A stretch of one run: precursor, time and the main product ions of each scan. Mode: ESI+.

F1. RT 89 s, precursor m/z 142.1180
83.049	33
84.080	100
86.060	19
99.081	97

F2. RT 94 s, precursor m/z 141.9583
83.049	26
84.081	100
99.081	86

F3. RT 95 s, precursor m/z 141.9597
58.065	27
83.048	35
84.081	97
99.080	100

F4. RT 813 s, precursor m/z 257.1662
154.159	5
211.181	12
212.147	100
213.151	14
257.169	25

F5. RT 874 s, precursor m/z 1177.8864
135.118	4
161.133	5
175.149	5
195.138	5
201.165	5
215.180	5
357.280	100
358.284	25
359.286	4
375.291	21
376.294	5

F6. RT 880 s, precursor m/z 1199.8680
415.283	100
416.287	27
807.576	27
808.579	14

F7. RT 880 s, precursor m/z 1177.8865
195.139	5
215.180	8
221.155	6
247.170	8
261.186	5
275.202	4
339.270	6
357.280	100
358.284	26
375.291	29
376.294	8
767.583	6
785.594	25
786.597	14

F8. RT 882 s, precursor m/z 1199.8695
415.284	100
416.287	26
417.290	4
807.577	26
808.580	14

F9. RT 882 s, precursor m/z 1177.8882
135.118	6
195.139	5
215.180	8
221.155	7
247.170	8
261.186	5
275.202	5
339.269	6
357.280	100
358.284	27
375.291	29
376.295	8
785.595	25
786.598	15

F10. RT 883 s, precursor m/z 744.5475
105.996	5
124.007	15
252.270	4
334.242	16
352.253	100
353.256	17

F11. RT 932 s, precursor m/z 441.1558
65.039	30
121.029	16
149.024	79
150.027	5
150.038	5
203.071	15
221.082	8
369.098	94
370.101	18
387.109	100
388.112	20

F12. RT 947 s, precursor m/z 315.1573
109.077	41
123.092	5
137.072	11
138.079	21
151.087	11
235.180	4
236.189	100
237.192	14
266.084	4
267.153	5
313.236	8

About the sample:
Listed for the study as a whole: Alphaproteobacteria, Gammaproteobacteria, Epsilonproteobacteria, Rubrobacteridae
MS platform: maXis
Preparation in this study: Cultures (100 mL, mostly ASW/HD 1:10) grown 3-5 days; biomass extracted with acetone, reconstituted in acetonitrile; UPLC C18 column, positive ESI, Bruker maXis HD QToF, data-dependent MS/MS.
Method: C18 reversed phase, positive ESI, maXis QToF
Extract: acetone extract of biomass
Material: bacterial cells
Dataset: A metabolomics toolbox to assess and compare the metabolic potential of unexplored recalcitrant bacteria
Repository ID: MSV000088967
